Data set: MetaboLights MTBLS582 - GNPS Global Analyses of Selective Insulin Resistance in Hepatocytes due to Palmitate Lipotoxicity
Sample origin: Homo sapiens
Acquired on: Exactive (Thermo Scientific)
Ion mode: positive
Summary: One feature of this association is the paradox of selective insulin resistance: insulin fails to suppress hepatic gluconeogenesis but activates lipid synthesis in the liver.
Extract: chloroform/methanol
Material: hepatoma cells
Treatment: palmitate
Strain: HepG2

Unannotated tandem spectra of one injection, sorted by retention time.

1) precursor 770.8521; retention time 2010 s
**over 60%** 226.951
**25 to 60%** 158.964
**5 to 25%** 90.977 / 362.926
**up to 5%** 294.939

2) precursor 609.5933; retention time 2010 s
**over 60%** 310.310 / 308.295
**25 to 60%** 309.326 / 325.321 / 307.311 / 327.337
**5 to 25%** 591.581

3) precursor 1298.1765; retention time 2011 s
**over 60%** 674.592 / 673.587 / 305.245
**5 to 25%** 306.249 / 369.352 / 279.226 / 93.070 / 92.105 / 226.950
**up to 5%** 409.867 / 100.054

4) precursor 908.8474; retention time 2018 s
**over 60%** 308.292
**25 to 60%** 309.298 / 307.311 / 325.321 / 590.571
**5 to 25%** 326.324 / 589.567 / 95.086
**up to 5%** 608.559 / 83.086 / 226.951 / 97.102 / 609.562 / 109.101

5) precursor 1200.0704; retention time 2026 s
**over 60%** 857.756
**5 to 25%** 365.302 / 601.517 / 579.534 / 551.508 / 573.484

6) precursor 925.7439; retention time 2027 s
**over 60%** 857.756
**5 to 25%** 601.516 / 579.534 / 573.485 / 551.502 / 88.076
**up to 5%** 95.086 / 90.977 / 90.092 / 109.102 / 85.102 / 83.086 / 81.071

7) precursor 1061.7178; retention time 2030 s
**over 60%** 90.977 / 158.964
**5 to 25%** 226.951
**up to 5%** 92.104 / 857.746

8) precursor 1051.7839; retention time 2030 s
**over 60%** 217.018 / 857.757
**5 to 25%** 80.949 / 601.512
**up to 5%** 90.977 / 579.533 / 551.502 / 573.483 / 216.923 / 273.285

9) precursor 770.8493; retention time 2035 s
**over 60%** 226.951
**25 to 60%** 158.964
**5 to 25%** 90.977 / 362.926
**up to 5%** 294.940

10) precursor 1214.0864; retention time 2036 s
**over 60%** 857.756
**5 to 25%** 379.319 / 601.517 / 579.537 / 871.760 / 983.467
**up to 5%** 631.572 / 95.086 / 1069.148 / 158.964 / 381.383 / 945.475 / 190.215 / 268.935 / 257.135 / 351.839 / 108.984 / 80.057

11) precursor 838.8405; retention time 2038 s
**over 60%** 226.951
**25 to 60%** 158.964
**5 to 25%** 362.926 / 90.977 / 430.916 / 294.939

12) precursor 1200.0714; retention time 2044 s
**over 60%** 857.756
**5 to 25%** 365.302 / 601.516 / 579.531 / 573.488 / 551.502

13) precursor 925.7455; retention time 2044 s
**over 60%** 857.756
**5 to 25%** 601.516 / 551.503 / 579.534 / 573.483
**up to 5%** 95.086 / 88.076 / 857.590 / 90.092 / 83.086 / 664.013 / 897.274 / 90.977 / 700.319 / 202.939 / 182.219

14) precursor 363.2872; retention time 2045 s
**over 60%** 90.977
**25 to 60%** 158.964 / 363.287
**up to 5%** 226.952 / 321.240

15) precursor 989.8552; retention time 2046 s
**over 60%** 989.857
**25 to 60%** 705.592
**5 to 25%** 689.595
**up to 5%** 707.595 / 453.369 / 159.073 / 226.952 / 125.970 / 339.726 / 331.876 / 476.395 / 397.460 / 108.010 / 345.191 / 155.120 / 158.965

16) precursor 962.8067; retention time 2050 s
**over 60%** 962.809
**25 to 60%** 662.540
**5 to 25%** 661.535
**up to 5%** 88.076 / 323.255 / 324.260 / 226.952 / 481.561 / 339.290 / 121.102 / 100.113 / 83.086 / 81.071 / 174.916 / 77.920

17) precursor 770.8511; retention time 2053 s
**over 60%** 226.951
**25 to 60%** 158.964
**5 to 25%** 90.977 / 362.925
**up to 5%** 430.913

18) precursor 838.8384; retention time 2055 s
**over 60%** 226.951
**5 to 25%** 158.964 / 362.926 / 90.977 / 430.911 / 294.938

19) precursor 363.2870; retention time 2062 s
**over 60%** 90.977
**25 to 60%** 158.964 / 363.287
**up to 5%** 226.952

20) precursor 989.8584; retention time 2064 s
**over 60%** 989.858
**25 to 60%** 705.589 / 689.596
**5 to 25%** 100.113
**up to 5%** 226.951 / 83.087 / 543.796 / 112.895 / 172.921 / 106.910

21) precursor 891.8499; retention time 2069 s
**over 60%** 308.295
**25 to 60%** 325.321 / 307.311 / 310.310
**5 to 25%** 327.337 / 589.570 / 591.584 / 309.328
**up to 5%** 226.952 / 680.163

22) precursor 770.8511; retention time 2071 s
**over 60%** 226.951
**25 to 60%** 158.964 / 90.977
**5 to 25%** 362.926
**up to 5%** 294.937

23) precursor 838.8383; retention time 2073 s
**over 60%** 226.951
**5 to 25%** 158.964 / 362.925 / 90.977 / 430.913 / 294.938

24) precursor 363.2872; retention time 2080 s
**over 60%** 90.977
**25 to 60%** 158.964 / 363.287
**up to 5%** 226.951 / 321.240

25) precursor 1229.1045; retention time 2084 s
**over 60%** 886.792
**25 to 60%** 885.785
**5 to 25%** 365.302
**up to 5%** 601.509 / 630.547 / 602.517 / 580.542 / 366.304 / 151.146 / 158.963 / 396.140

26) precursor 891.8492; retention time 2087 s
**over 60%** 308.295
**25 to 60%** 325.321 / 307.310 / 310.310
**5 to 25%** 589.569 / 591.584 / 327.336 / 309.326

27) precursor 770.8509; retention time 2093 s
**over 60%** 226.951
**25 to 60%** 158.964 / 90.977
**5 to 25%** 362.926
**up to 5%** 294.939 / 430.911

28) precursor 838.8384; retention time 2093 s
**over 60%** 226.951
**25 to 60%** 158.964
**5 to 25%** 362.927 / 90.977 / 430.913 / 294.939

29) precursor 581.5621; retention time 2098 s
**over 60%** 308.295 / 282.279
**25 to 60%** 307.311 / 325.321 / 281.295 / 299.306
**5 to 25%** 563.549

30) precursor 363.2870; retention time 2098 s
**over 60%** 90.977
**25 to 60%** 158.964 / 363.287
**5 to 25%** 226.952
**up to 5%** 321.239

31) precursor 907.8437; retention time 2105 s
**over 60%** 308.295
**25 to 60%** 325.321 / 307.311 / 589.567
**up to 5%** 226.951

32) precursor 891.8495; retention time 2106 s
**over 60%** 308.295
**25 to 60%** 325.321 / 307.311 / 310.310
**5 to 25%** 309.326 / 591.589 / 589.565 / 327.336

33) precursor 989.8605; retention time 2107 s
**over 60%** 989.860
**25 to 60%** 705.591 / 689.594
**up to 5%** 92.105 / 947.910 / 453.271 / 226.952 / 653.133 / 231.905 / 113.093 / 113.947 / 79.948

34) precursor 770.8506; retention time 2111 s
**over 60%** 226.951
**25 to 60%** 158.964
**5 to 25%** 90.977 / 362.926
**up to 5%** 294.939 / 430.914

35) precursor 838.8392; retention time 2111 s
**over 60%** 226.951
**5 to 25%** 158.964 / 362.926 / 90.977 / 430.915
**up to 5%** 294.938 / 85.102

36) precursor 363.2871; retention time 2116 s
**over 60%** 90.977
**25 to 60%** 158.964 / 363.287
**up to 5%** 226.951

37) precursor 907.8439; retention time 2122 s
**over 60%** 308.295
**25 to 60%** 325.321 / 307.311 / 589.567
**up to 5%** 226.951 / 158.964

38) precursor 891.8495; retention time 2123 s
**over 60%** 308.295
**25 to 60%** 307.311 / 325.322 / 310.310
**5 to 25%** 589.570 / 309.327 / 591.584 / 327.336

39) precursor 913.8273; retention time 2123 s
**over 60%** 913.828
**25 to 60%** 629.560 / 613.565
**5 to 25%** 226.952
**up to 5%** 90.977 / 582.498 / 859.558 / 158.964 / 657.571 / 518.681 / 622.642 / 637.409 / 301.966 / 671.583 / 540.148 / 269.225 / 400.667 / 680.081

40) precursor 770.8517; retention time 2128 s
**over 60%** 226.951
**25 to 60%** 158.964
**5 to 25%** 90.977 / 362.927
**up to 5%** 294.939

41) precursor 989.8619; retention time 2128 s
**over 60%** 989.861
**25 to 60%** 705.587 / 689.597
**up to 5%** 226.951 / 90.977 / 317.046 / 623.806 / 614.036 / 272.326 / 152.834 / 78.938

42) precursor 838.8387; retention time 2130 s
**over 60%** 226.951
**25 to 60%** 158.964
**5 to 25%** 362.925 / 90.977 / 430.915
**up to 5%** 294.938

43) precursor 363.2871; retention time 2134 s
**over 60%** 90.977
**25 to 60%** 158.964 / 363.287
**up to 5%** 226.952 / 321.241

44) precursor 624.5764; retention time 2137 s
**over 60%** 308.292 / 309.298 / 226.951 / 216.923
**25 to 60%** 325.290 / 158.964 / 90.977 / 324.290 / 307.311 / 323.306 / 606.567 / 325.327
**5 to 25%** 326.325 / 80.949 / 342.318 / 341.316 / 198.957 / 92.113

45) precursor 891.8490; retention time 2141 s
**over 60%** 308.295
**25 to 60%** 307.311 / 325.322 / 310.310
**5 to 25%** 591.582 / 589.562 / 309.328 / 327.337

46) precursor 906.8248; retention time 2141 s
**over 60%** 226.952
**25 to 60%** 158.964
**5 to 25%** 362.927 / 90.977 / 430.913 / 308.294 / 294.940
**up to 5%** 307.312

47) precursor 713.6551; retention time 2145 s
**over 60%** 414.373 / 105.070
**25 to 60%** 384.325 / 386.342
**5 to 25%** 131.085 / 431.399 / 117.070 / 355.298
**up to 5%** 145.101 / 357.146 / 401.353 / 706.617 / 308.293 / 403.367 / 88.076 / 187.148 / 412.356 / 122.096

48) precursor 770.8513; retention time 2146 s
**over 60%** 226.951
**25 to 60%** 158.964
**5 to 25%** 90.977 / 362.926
**up to 5%** 294.939

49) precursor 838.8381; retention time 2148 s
**over 60%** 226.951
**25 to 60%** 158.964
**5 to 25%** 362.927 / 90.977 / 430.915 / 294.938

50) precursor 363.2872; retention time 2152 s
**over 60%** 90.977
**25 to 60%** 158.964 / 363.287
**up to 5%** 226.951

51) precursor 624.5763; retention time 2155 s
**over 60%** 308.292 / 226.951 / 309.299 / 216.923
**25 to 60%** 158.964 / 325.289 / 324.290 / 90.977 / 325.326 / 323.305 / 606.561 / 307.311
**5 to 25%** 80.949 / 326.325 / 342.319 / 341.316 / 588.553 / 352.899

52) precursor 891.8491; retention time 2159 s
**over 60%** 308.295
**25 to 60%** 325.321 / 307.311 / 310.311
**5 to 25%** 589.566 / 309.326 / 327.336 / 591.583
**up to 5%** 92.111 / 226.951

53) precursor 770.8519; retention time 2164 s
**over 60%** 226.952
**25 to 60%** 158.964
**5 to 25%** 90.977 / 362.925
**up to 5%** 294.938 / 430.913

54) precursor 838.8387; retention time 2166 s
**over 60%** 226.952
**25 to 60%** 158.964
**5 to 25%** 362.926 / 90.977 / 430.913
**up to 5%** 294.940

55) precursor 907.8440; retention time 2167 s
**over 60%** 308.295
**25 to 60%** 325.321 / 307.311 / 589.567
**up to 5%** 226.952

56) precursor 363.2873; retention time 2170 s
**over 60%** 90.977
**25 to 60%** 158.964 / 363.287
**up to 5%** 226.951

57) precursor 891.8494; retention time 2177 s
**over 60%** 308.295
**25 to 60%** 325.321 / 307.311 / 310.310
**5 to 25%** 589.565 / 309.328 / 327.336 / 591.580
**up to 5%** 92.111

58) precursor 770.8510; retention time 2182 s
**over 60%** 226.951
**25 to 60%** 158.964
**5 to 25%** 90.977 / 362.926
**up to 5%** 294.939

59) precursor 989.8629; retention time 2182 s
**over 60%** 989.862
**25 to 60%** 705.590 / 689.595
**up to 5%** 226.952 / 285.792 / 339.251 / 177.850 / 457.847 / 426.492 / 628.068 / 729.953 / 278.796

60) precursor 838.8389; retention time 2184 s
**over 60%** 226.952
**25 to 60%** 158.964
**5 to 25%** 362.926 / 90.977 / 430.912
**up to 5%** 294.939
